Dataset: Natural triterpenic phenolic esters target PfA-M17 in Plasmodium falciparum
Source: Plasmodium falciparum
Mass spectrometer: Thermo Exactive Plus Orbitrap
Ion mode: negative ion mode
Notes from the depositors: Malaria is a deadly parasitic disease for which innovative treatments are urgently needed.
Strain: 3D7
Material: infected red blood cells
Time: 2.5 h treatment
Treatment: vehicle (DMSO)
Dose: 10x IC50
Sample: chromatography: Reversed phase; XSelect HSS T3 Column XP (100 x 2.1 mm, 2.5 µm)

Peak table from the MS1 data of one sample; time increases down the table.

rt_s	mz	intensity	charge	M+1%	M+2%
1181	481.363	8.7e5	-	-	-
1181	577.493	7.8e5	-	-	-
1181	480.342	7.0e5	-	-	-
1181	329.207	7.0e5	-	-	-
1181	516.399	6.8e5	-	-	-
1181	499.410	6.0e5	-	-	-
1181	554.414	5.9e5	-	-	-
1181	529.384	5.9e5	-	-	-
1181	570.482	5.8e5	-	-	-
1181	642.540	5.7e5	-	-	-
1181	540.436	5.3e5	-	-	-
1181	528.399	5.2e5	-	-	-
1181	527.405	5.2e5	-	-	-
1181	598.478	5.1e5	-	-	-
1181	612.456	4.9e5	-	-	-
1181	406.279	4.8e5	-	-	-
1181	357.246	4.7e5	-	-	-
1181	377.243	4.6e5	-	-	-
1181	404.262	4.5e5	-	-	-
1181	640.524	4.4e5	-	-	-
1181	610.549	4.3e5	-	-	-
1181	473.346	4.1e5	-	-	-
1181	483.340	3.9e5	-	-	-
1181	405.268	3.8e5	-	-	-
1182	531.399	3.7e6	1	38	-
1182	365.243	2.5e6	1	24	-
1182	349.225	2.5e6	-	-	-
1182	339.227	2.5e6	1	21	-
1182	328.248	2.3e6	1	17	-
1182	544.431	2.0e6	1	33	-
1182	357.311	1.8e6	1	24	-
1182	285.217	1.5e6	-	-	-
1182	421.269	1.5e6	1	27	-
1182	342.263	1.3e6	-	-	-
1182	398.253	1.0e6	-	-	-
1182	250.152	8.7e5	-	-	-
1182	477.353	8.1e5	-	-	-
1182	351.222	7.8e5	-	-	-
1182	336.194	7.4e5	-	-	-
1182	527.368	6.6e5	-	-	-
1182	374.273	6.4e5	-	-	-
1182	542.415	5.9e5	-	-	-
1182	546.410	5.9e5	-	-	-
1182	510.389	5.7e5	-	-	-
1182	664.488	5.6e5	-	-	-
1182	483.378	5.3e5	-	-	-
1182	694.571	5.2e5	-	-	-
1182	682.498	5.1e5	-	-	-
1182	581.524	4.9e5	-	-	-
1182	443.347	4.3e5	-	-	-
1182	556.431	4.2e5	-	-	-
1182	403.279	4.1e5	-	-	-
1182	333.217	4.0e5	-	-	-
1182	695.530	3.9e5	-	-	-
1182	265.191	3.6e6	1	16	-
1182	470.394	1.5e6	1	25	-
1182	485.394	1.3e6	1	27	-
1182	514.420	7.8e5	-	-	-
1182	396.237	5.7e5	-	-	-
1182	321.194	3.9e5	-	-	-
1183	439.352	3.0e6	1	33	-
1183	314.233	2.2e6	1	18	-
1183	346.258	5.6e5	-	-	-
1183	417.332	5.2e5	-	-	-
1183	348.264	4.4e5	-	-	-
1183	512.405	3.2e6	1	28	-
1183	608.535	1.9e6	1	40	-
1183	375.248	1.0e6	-	-	-
1184	317.199	2.8e6	1	17	32
1184	371.253	2.5e6	1	21	-
1184	373.233	1.9e6	1	18	-
1184	344.262	1.4e6	-	-	-
1184	389.316	1.2e6	1	32	-
1184	401.256	8.1e5	-	-	-
1184	508.373	6.4e5	-	-	-
1184	319.215	5.6e5	-	-	-
1184	484.410	5.0e5	-	-	-
1184	345.274	4.9e5	-	-	-
1184	365.279	1.3e6	1	24	-
1184	318.170	6.6e5	-	-	-
1184	596.462	5.8e5	-	-	-
1184	654.504	4.7e5	-	-	-
1186	564.436	3.7e6	1	35	-
1186	262.180	1.8e6	1	17	-
1186	592.430	4.2e5	-	-	-
1186	650.472	9.0e5	1	39	-
1186	648.493	7.5e5	-	-	-
1186	344.224	5.1e5	-	-	-
1186	638.509	4.7e5	-	-	-
1186	622.477	3.9e5	-	-	-
1187	388.231	9.9e5	-	-	-
1187	577.420	9.7e5	1	29	-
1187	279.243	7.5e5	-	-	-
1187	636.493	6.8e5	-	-	-
1187	562.420	5.4e5	-	-	-
1187	387.234	4.9e5	-	-	-
1187	608.462	4.7e5	-	-	-
1187	505.363	4.5e5	-	-	-
1187	295.201	1.6e6	1	16	-
1187	583.431	9.5e5	1	33	-
1187	539.441	7.2e5	-	-	-
1187	324.253	6.9e5	-	-	-
1187	535.410	6.5e5	-	-	-
1187	282.214	5.3e5	-	-	-
1187	532.410	4.2e5	-	-	-
1187	620.461	3.9e5	-	-	-
1188	341.196	3.1e6	1	19	-
1188	345.238	2.3e6	1	17	-
1188	553.420	1.2e6	1	31	-
1188	292.204	6.6e5	-	-	-
1188	567.436	6.3e5	-	-	-
1188	256.227	4.1e6	1	16	-
1188	332.185	2.2e6	1	18	-
1188	422.290	1.8e6	1	26	-
1188	451.352	8.8e5	-	-	-
1188	652.488	8.8e5	1	45	-
1188	364.248	7.8e5	-	-	-
1188	489.368	7.1e5	-	-	-
1188	306.183	6.7e5	-	-	-
1188	619.467	6.2e5	-	-	-
1188	424.353	5.6e5	-	-	-
1188	591.436	5.4e5	-	-	-
1188	426.321	5.1e5	-	-	-
1188	368.290	5.0e5	-	-	-
1188	702.503	3.9e5	-	-	-
1188	579.508	3.8e5	-	-	-
1189	661.550	1.0e6	1	36	-
1189	561.389	9.7e5	1	33	-
1189	337.212	8.8e5	-	-	-
1189	634.477	7.9e5	1	39	-
1189	407.267	4.2e5	-	-	-
1189	605.451	4.1e5	-	-	-
1189	306.206	2.7e6	1	19	-
1189	325.201	1.4e6	-	-	-
1189	346.201	6.0e5	-	-	-
1189	410.301	3.9e5	-	-	-
1190	308.222	2.2e6	1	20	-
1190	369.311	1.9e6	1	23	-
1190	405.251	1.5e6	1	19	32
1190	307.202	6.2e5	-	-	-
1190	340.259	4.6e5	-	-	-
1191	283.190	1.8e6	1	18	-
1191	403.271	8.6e5	-	-	-
1191	331.215	4.6e5	-	-	-
1191	480.415	3.8e5	-	-	-
1191	409.342	3.8e6	1	27	-
1191	388.269	1.2e6	1	18	-
1192	277.143	3.1e6	1	17	-
1192	295.238	2.0e6	1	21	-
1192	379.259	1.3e6	1	24	-
1192	321.217	8.5e5	-	-	-
1192	372.229	8.3e5	-	-	-
1192	372.293	5.2e5	-	-	-
1192	320.222	3.4e6	1	19	-
1192	427.316	2.6e6	1	25	-
1192	578.415	9.4e5	-	-	-
1192	250.144	6.7e5	-	-	-
1192	439.280	6.5e5	-	-	-
1192	415.352	5.4e5	-	-	-
1193	281.175	4.3e5	-	-	-
1194	359.290	2.3e6	-	-	-
1194	378.227	1.8e6	1	23	-
1194	318.206	1.5e6	1	21	-
1194	356.279	1.0e6	-	-	-
1194	299.269	7.7e5	-	-	-
1194	263.164	5.9e5	-	-	-
1194	293.175	5.8e5	-	-	-
1194	394.306	5.4e5	-	-	-
1194	385.225	4.7e5	-	-	-
1194	386.309	4.6e5	-	-	-
1194	297.217	2.9e6	1	18	-
1194	392.243	2.7e6	1	23	-
1194	302.232	2.0e6	1	20	-
1194	332.222	1.9e6	1	24	-
1194	383.326	1.5e6	1	24	-
1194	348.217	1.4e6	1	20	-
1194	343.238	1.2e6	-	-	-
1194	453.368	1.1e6	1	29	-
1194	294.243	4.5e5	-	-	-
1195	400.316	5.7e5	-	-	-
1196	484.374	1.4e6	1	27	-
1196	319.214	2.3e6	-	-	-
1196	373.261	8.6e5	-	-	-
1196	359.209	8.5e5	-	-	-
1196	460.330	4.6e5	-	-	-
1196	372.249	4.2e5	-	-	-
1197	408.274	2.4e6	1	23	-
1197	370.222	1.3e6	1	19	-
1197	457.399	1.2e6	1	30	-
1197	391.253	7.2e5	-	-	-
1197	321.212	6.6e5	-	-	-
1197	390.259	5.6e5	-	-	-
1197	301.212	4.5e5	-	-	-
1198	441.295	1.7e6	1	25	-
1198	336.194	5.9e5	-	-	-
1198	402.263	5.6e5	-	-	-
1198	523.410	4.8e5	-	-	-
1198	399.248	1.4e6	1	21	-
1198	548.441	8.5e5	1	34	-
1198	366.275	4.7e5	-	-	-
1199	527.431	2.0e6	1	36	-
1199	299.188	2.0e6	1	17	35
1199	333.246	1.9e6	-	-	-
1199	490.363	1.1e6	1	30	-
1199	391.259	7.2e5	-	-	-
1199	650.509	4.9e5	-	-	-
1199	689.556	4.5e5	-	-	-
1199	673.525	4.2e5	-	-	-
1200	386.290	4.1e6	1	22	-
1200	425.337	2.7e6	1	26	-
1200	333.194	1.5e6	-	-	-
1200	289.212	7.3e5	-	-	-
1200	524.368	6.3e5	-	-	-
1200	274.201	5.6e5	-	-	-
1200	335.191	4.7e5	-	-	-
1200	546.426	4.6e5	-	-	-
1200	414.248	4.5e5	-	-	-
1200	340.267	3.8e5	-	-	-
1200	409.305	4.1e6	1	25	-
1200	387.248	6.2e5	-	-	-
1200	577.431	3.8e5	-	-	-
1201	635.545	7.2e5	1	48	-
1201	669.551	4.3e5	-	-	-
1201	441.368	7.3e5	-	-	-
1201	437.264	5.3e5	-	-	-
1201	326.247	4.8e5	-	-	-
1202	262.180	3.4e6	1	19	-
1202	378.263	1.7e6	1	22	-
1202	288.217	1.7e6	1	15	-
1202	496.410	6.2e5	-	-	-
1202	313.165	6.1e5	-	-	-
1202	437.373	4.8e5	-	-	-
1202	492.379	4.4e5	-	-	-
1202	545.442	3.8e5	-	-	-
1202	336.253	2.1e6	1	23	-
1202	301.204	2.1e6	1	18	35
1202	403.235	1.1e6	-	-	-
1202	671.567	5.9e5	-	-	-
1202	431.290	5.9e5	-	-	-
1202	562.420	4.5e5	-	-	-
1203	315.228	1.7e6	-	-	-
1203	345.238	1.2e6	-	-	-
1203	407.254	8.5e5	-	-	-
1203	433.269	6.1e5	-	-	-
1203	424.269	5.5e5	-	-	-
1203	351.204	4.6e5	-	-	-
1203	335.269	3.2e6	1	21	-
1203	449.300	1.8e6	1	28	-
1203	304.167	1.6e6	-	-	-
1203	333.230	1.1e6	-	-	-
1203	526.384	1.0e6	-	-	-
1203	389.264	9.3e5	-	-	-
1203	371.246	8.9e5	1	39	41
1203	495.342	6.6e5	-	-	-
1203	306.164	5.1e5	-	-	-
1203	498.288	4.3e5	-	-	-
1204	285.225	2.6e6	-	-	-
1204	320.199	2.1e6	1	19	35
1204	344.198	1.4e6	1	20	31
1204	361.248	1.1e6	1	26	-
1204	469.435	8.6e5	1	30	-
1204	511.373	7.3e5	-	-	-
1205	465.368	2.4e6	1	29	-
1205	296.222	2.2e6	1	18	-
1205	493.326	8.4e5	-	-	-
1205	384.274	7.1e5	-	-	-
1205	417.274	5.0e5	-	-	-
1205	445.352	4.4e5	-	-	-
1205	331.215	4.2e5	-	-	-
1205	358.258	3.8e6	1	19	-
1205	372.285	2.0e6	1	21	-
1205	326.196	9.7e5	-	-	-
1205	298.238	8.2e5	-	-	-
1205	351.300	5.2e5	-	-	-
1206	321.254	5.7e5	-	-	-
1206	454.335	4.7e5	-	-	-
1206	365.279	4.0e6	1	22	-
1206	256.191	8.5e5	-	-	-
1206	276.196	5.5e5	-	-	-
1206	402.248	4.7e5	-	-	-
1206	439.271	4.5e5	-	-	-
1207	361.269	3.0e6	1	18	-
1207	479.383	2.6e6	1	31	-
1207	401.256	2.3e6	1	22	35
1207	461.301	1.2e6	1	27	-
1207	430.279	7.1e5	-	-	-
1207	457.327	6.3e5	-	-	-
1207	592.430	6.0e5	-	-	-
1207	327.264	5.4e5	-	-	-
1207	338.196	4.3e5	-	-	-
1207	337.225	3.8e5	-	-	-
1207	301.248	9.9e5	-	-	-
1207	358.270	9.1e5	-	-	-
1207	372.230	4.0e5	-	-	-
1208	397.277	6.2e5	-	-	-
1208	398.217	5.8e5	-	-	-
1209	258.196	1.1e6	-	-	-
1209	265.191	9.6e5	-	-	-
1209	261.196	8.4e5	-	-	-
1209	297.206	7.5e5	-	-	-
1209	430.327	7.5e5	-	-	-
1209	434.289	7.0e5	-	-	-
1209	346.249	3.8e5	-	-	-
1209	469.290	3.8e5	-	-	-
1209	313.212	2.5e6	1	17	-
1209	294.206	1.8e6	1	17	-
1209	555.435	1.7e6	1	33	-
1209	373.233	1.7e6	1	21	45
1209	622.477	1.5e6	1	33	-
1209	338.269	1.4e6	1	23	-
1209	346.237	1.3e6	-	-	-
1209	256.235	1.1e6	-	-	-
1209	636.493	1.1e6	-	-	-
1209	391.272	8.9e5	-	-	-
1209	416.319	6.7e5	-	-	-
1209	447.285	4.8e5	-	-	-
1209	626.509	4.1e5	-	-	-
1209	317.249	3.9e5	-	-	-
1210	371.290	4.0e6	1	22	-
1210	378.263	1.9e6	1	21	-
1210	376.230	1.5e6	-	-	-
1210	471.378	1.2e6	1	30	-
1210	448.305	1.2e6	-	-	-
1210	331.227	1.1e6	-	-	-
1210	654.540	9.0e5	1	41	-
1210	410.290	8.9e5	-	-	-
1210	624.493	8.3e5	1	34	-
1210	251.175	7.9e5	-	-	-
1210	255.207	7.8e5	-	-	-
1210	541.420	7.5e5	-	-	-
1210	433.343	7.4e5	-	-	-
1210	268.227	5.7e5	-	-	-
1210	349.189	5.5e5	-	-	-
1210	568.467	4.9e5	-	-	-
1210	400.232	4.8e5	-	-	-
1210	584.425	4.8e5	-	-	-
1210	424.305	4.8e5	-	-	-
1210	538.445	4.6e5	-	-	-
1210	307.202	4.5e5	-	-	-
1210	499.373	4.4e5	-	-	-
1210	323.269	4.2e5	-	-	-
1210	497.358	4.2e5	-	-	-
1210	375.264	2.8e6	1	22	-
1210	509.357	1.9e6	1	29	-
1210	453.295	1.8e6	1	27	-
1210	484.374	1.2e6	1	33	-
1210	311.269	8.1e5	-	-	-
1210	424.353	5.8e5	-	-	-
1210	460.330	5.7e5	-	-	-
1210	512.394	4.4e5	-	-	-
1210	550.420	4.2e5	-	-	-
1210	513.389	4.1e5	-	-	-
1210	329.279	4.0e5	-	-	-
1210	268.154	3.9e5	-	-	-
1211	422.290	2.9e6	1	25	-
1211	435.285	2.8e6	1	21	-
1211	262.180	1.9e6	1	15	-
1211	405.274	1.8e6	1	26	-
1211	347.233	1.5e6	1	20	-
1211	640.488	1.3e6	1	35	-
1211	350.280	9.9e5	-	-	-
1211	395.363	9.6e5	-	-	-
1211	429.368	8.0e5	-	-	-
1211	503.393	4.9e5	-	-	-
1211	306.183	4.4e5	-	-	-
1211	362.232	4.3e5	-	-	-
1211	286.238	3.8e5	-	-	-
1211	330.263	7.2e5	-	-	-
1211	431.339	6.8e5	-	-	-
1211	570.446	6.5e5	-	-	-
1211	482.358	5.9e5	-	-	-
1211	596.425	4.9e5	-	-	-
1211	464.300	4.4e5	-	-	-
1211	360.273	4.1e5	-	-	-
1212	398.290	1.0e6	-	-	-
1212	356.279	5.9e5	-	-	-
1212	706.535	4.6e5	-	-	-
1212	368.290	4.1e5	-	-	-
1212	537.425	2.5e6	1	33	-
1212	405.251	1.7e6	1	19	31
1212	380.243	1.7e6	1	27	-
1212	390.264	1.5e6	1	25	-
1212	455.311	1.4e6	1	27	-
1212	326.221	1.0e6	-	-	-
1212	277.227	8.7e5	-	-	-
1212	328.229	5.2e5	-	-	-
1212	527.460	4.5e5	-	-	-
1212	491.287	4.3e5	-	-	-
1213	429.295	4.0e6	1	24	-
1213	465.368	3.7e6	1	27	-
1213	408.274	3.3e6	1	22	-
1213	401.300	2.3e6	1	23	-
1213	412.269	2.3e6	1	24	-
1213	339.300	9.6e5	-	-	-
1213	497.321	7.9e5	-	-	-
1213	447.321	6.3e5	-	-	-
1213	515.332	6.1e5	-	-	-
1213	861.628	3.8e5	-	-	-
1214	359.242	4.8e5	-	-	-
1214	438.304	4.5e5	-	-	-
